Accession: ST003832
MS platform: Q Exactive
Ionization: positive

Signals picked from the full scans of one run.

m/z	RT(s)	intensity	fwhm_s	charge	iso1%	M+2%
270.148	646	3.7e5	38	1	11	-
248.087	646	2.5e5	15	1	9	-
333.086	646	1.7e5	45	-	-	-
260.197	646	1.3e5	17	-	-	-
262.139	646	1.3e5	14	-	-	-
304.161	646	1.2e5	12	-	-	-
357.055	646	1.2e5	12	-	-	-
367.093	646	1.1e5	36	-	-	-
391.101	646	9.0e4	11	-	-	-
285.093	646	8.2e4	17	-	-	-
289.053	646	7.4e4	21	-	-	-
130.055	646	5.6e4	17	-	-	-
386.146	646	5.2e4	9	-	-	-
317.047	646	4.6e4	14	-	-	-
122.071	646	4.0e4	24	-	-	-
306.075	648	9.2e4	14	-	-	-
184.141	648	9.1e4	18	-	-	-
500.023	648	8.0e4	18	-	-	-
355.027	648	6.0e4	15	-	-	-
482.997	648	5.7e4	24	-	-	-
382.114	648	5.4e4	14	-	-	-
301.017	648	4.6e4	11	-	-	-
504.965	648	4.1e4	15	-	-	-
280.136	648	4.0e4	21	-	-	-
339.096	649	1.1e5	12	-	-	-
247.042	649	9.5e4	14	-	-	-
398.993	649	4.4e4	8	-	-	-
545.993	649	4.3e4	9	-	-	-
261.121	649	4.1e4	15	-	-	-
281.102	651	1.3e5	11	-	-	-
161.056	651	4.6e4	24	-	-	-
427.104	651	3.9e4	8	-	-	-
347.058	652	1.4e5	33	-	-	-
418.059	652	9.0e4	12	-	-	-
278.098	652	8.0e4	14	-	-	-
321.093	652	7.6e4	51	-	-	-
389.130	652	6.9e4	17	-	-	-
89.035	652	5.7e4	115	-	-	-
150.998	652	5.7e4	14	-	-	-
115.062	652	5.0e4	15	-	-	-
222.982	652	4.4e4	9	-	-	-
447.068	652	4.3e4	14	-	-	-
489.085	654	1.5e5	17	1	20	-
149.056	654	1.2e5	36	-	-	-
176.139	654	8.1e4	63	-	-	-
142.948	654	6.5e4	17	-	-	-
276.155	654	5.1e4	11	-	-	-
337.171	654	4.2e4	15	-	-	-
113.071	654	4.0e4	94	-	-	-
710.035	657	1.5e5	9	-	-	-
987.912	657	8.1e4	27	-	-	-
725.925	657	6.4e4	12	-	-	-
823.261	657	5.5e4	19	-	-	-
706.003	657	4.9e4	9	-	-	-
823.428	658	1.2e5	13	2	110	-
988.113	658	9.7e4	22	-	-	-
766.622	658	9.7e4	19	-	-	-
706.797	658	6.3e4	30	-	-	-
649.930	658	3.9e4	8	-	-	-
706.224	660	4.5e5	21	-	-	-
618.198	660	4.4e5	24	-	-	-
766.775	660	1.7e5	8	-	-	-
823.594	660	1.6e5	30	3	89	-
567.969	660	9.7e4	16	-	-	-
370.134	660	8.8e4	9	-	-	-
767.851	660	8.7e4	33	-	-	-
905.645	660	8.7e4	6	-	-	-
988.514	660	7.1e4	17	-	-	-
545.960	660	5.0e4	33	-	-	-
988.717	660	4.6e4	21	-	-	-
706.368	661	3.3e5	22	-	-	-
627.948	661	3.2e5	21	1	22	16
830.423	661	2.8e5	18	-	-	-
831.755	661	1.8e5	6	-	-	-
245.077	661	1.7e5	12	-	-	-
194.085	661	1.3e5	109	-	-	-
551.953	661	1.2e5	16	-	-	-
905.825	661	1.2e5	30	-	-	-
226.180	661	1.1e5	495	-	-	-
906.099	661	1.1e5	18	-	-	-
831.673	661	9.5e4	28	2	96	-
824.096	661	7.9e4	19	-	-	-
413.103	661	7.3e4	21	-	-	-
212.105	661	5.1e4	19	-	-	-
97.991	661	4.3e4	44	-	-	-
125.038	661	4.2e4	45	-	-	-
253.103	661	3.9e4	14	-	-	-
383.116	663	3.7e5	12	1	14	-
618.323	663	2.5e5	24	-	-	-
830.507	663	2.2e5	30	-	-	-
546.999	663	2.1e5	18	1	28	22
273.037	663	2.0e5	18	-	-	-
380.111	663	1.8e5	13	-	-	-
205.082	663	1.7e5	16	-	-	-
823.762	663	1.4e5	34	-	-	-
830.257	663	1.3e5	19	-	-	-
139.018	663	1.1e5	19	-	-	-
508.034	663	8.6e4	15	-	-	-
261.071	663	8.0e4	10	-	-	-
360.140	663	6.5e4	18	-	-	-
81.997	663	5.3e4	10	-	-	-
318.081	663	5.3e4	15	-	-	-
832.256	663	4.9e4	21	-	-	-
227.054	663	4.8e4	16	-	-	-
160.097	663	4.5e4	98	-	-	-
586.976	663	4.4e4	10	-	-	-
187.071	663	4.3e4	22	-	-	-
246.061	663	4.2e4	27	-	-	-
342.103	664	3.0e5	15	-	-	-
905.916	664	2.0e5	10	-	-	-
830.340	664	2.0e5	27	3	140	-
907.371	664	9.9e4	24	-	-	-
988.313	664	9.5e4	33	-	-	-
824.262	664	6.2e4	37	-	-	-
249.060	664	5.9e4	13	-	-	-
563.922	664	5.7e4	18	-	-	-
182.045	664	5.2e4	9	-	-	-
240.142	664	4.9e4	91	-	-	-
907.187	664	4.0e4	19	-	-	-
705.938	666	4.0e5	21	-	-	-
831.924	666	1.8e5	19	-	-	-
906.007	666	1.8e5	13	-	-	-
278.087	666	1.6e5	21	-	-	-
766.545	666	1.3e5	22	-	-	-
200.056	666	7.3e4	19	-	-	-
313.051	666	6.5e4	18	-	-	-
760.976	666	6.4e4	28	-	-	-
768.236	666	4.8e4	21	-	-	-
337.087	666	4.4e4	27	-	-	-
429.039	666	4.3e4	36	-	-	-
319.077	666	4.0e4	13	-	-	-
617.822	667	4.1e5	28	-	-	-
830.591	667	2.7e5	19	-	-	-
619.946	667	2.5e5	19	-	-	-
617.696	667	2.0e5	21	1	32	36
618.448	667	1.9e5	21	-	-	-
830.841	667	1.9e5	18	-	-	-
589.009	667	1.8e5	18	1	29	18
525.030	667	1.8e5	16	-	-	-
200.040	667	1.7e5	16	-	-	-
766.698	667	1.7e5	19	-	-	-
165.051	667	1.4e5	18	-	-	-
830.172	667	1.4e5	9	-	-	-
768.160	667	1.3e5	16	-	-	-
601.952	667	1.2e5	16	-	-	-
81.998	667	1.1e5	12	-	-	-
241.067	667	1.1e5	24	-	-	-
767.084	667	1.1e5	21	-	-	-
135.040	667	9.9e4	27	-	-	-
532.974	667	8.1e4	16	-	-	-
454.998	667	7.2e4	21	-	-	-
708.796	667	6.8e4	30	-	-	-
382.097	667	6.7e4	19	-	-	-
620.448	667	5.8e4	30	-	-	-
256.263	667	5.6e4	52	-	-	-
213.094	667	5.5e4	27	-	-	-
288.071	669	4.2e5	19	1	10	-
174.040	669	3.5e5	25	-	-	-
192.050	669	3.0e5	27	-	-	-
239.139	669	2.9e5	118	-	-	-
705.795	669	2.0e5	22	-	-	-
706.511	669	1.8e5	28	-	-	-
708.366	669	1.7e5	22	-	-	-
708.223	669	1.5e5	25	-	-	-
753.970	669	1.3e5	22	-	-	-
766.930	669	1.0e5	15	-	-	-
163.071	669	1.0e5	22	-	-	-
560.925	669	8.4e4	16	-	-	-
826.092	669	7.8e4	12	3	92	-
219.050	669	7.7e4	15	-	-	-
294.082	669	7.7e4	19	-	-	-
144.029	669	7.0e4	30	-	-	-
410.122	669	6.9e4	13	-	-	-
906.371	669	5.9e4	27	-	-	-
826.259	669	5.9e4	13	2	93	-
437.092	669	5.7e4	22	-	-	-
259.045	669	5.5e4	9	-	-	-
783.471	669	5.5e4	6	-	-	-
128.034	669	5.1e4	21	-	-	-
216.018	669	5.1e4	19	-	-	-
310.076	669	4.8e4	12	-	-	-
257.044	669	4.7e4	12	-	-	-
282.083	669	4.5e4	27	-	-	-
307.065	669	4.1e4	18	-	-	-
907.827	669	4.0e4	18	-	-	-
190.035	670	2.5e5	22	-	-	-
759.974	670	1.8e5	31	-	-	-
567.062	670	1.4e5	16	-	-	-
706.654	670	1.2e5	22	-	-	-
619.821	670	1.2e5	18	-	-	-
906.281	670	8.0e4	30	-	-	-
293.050	670	7.9e4	13	-	-	-
870.307	670	7.9e4	16	-	-	-
439.020	670	6.7e4	18	-	-	-
173.056	670	6.7e4	25	-	-	-
189.051	670	5.9e4	19	-	-	-
349.087	670	4.8e4	13	-	-	-
320.097	670	4.4e4	15	-	-	-
124.024	670	4.2e4	21	-	-	-
272.037	670	4.1e4	10	-	-	-
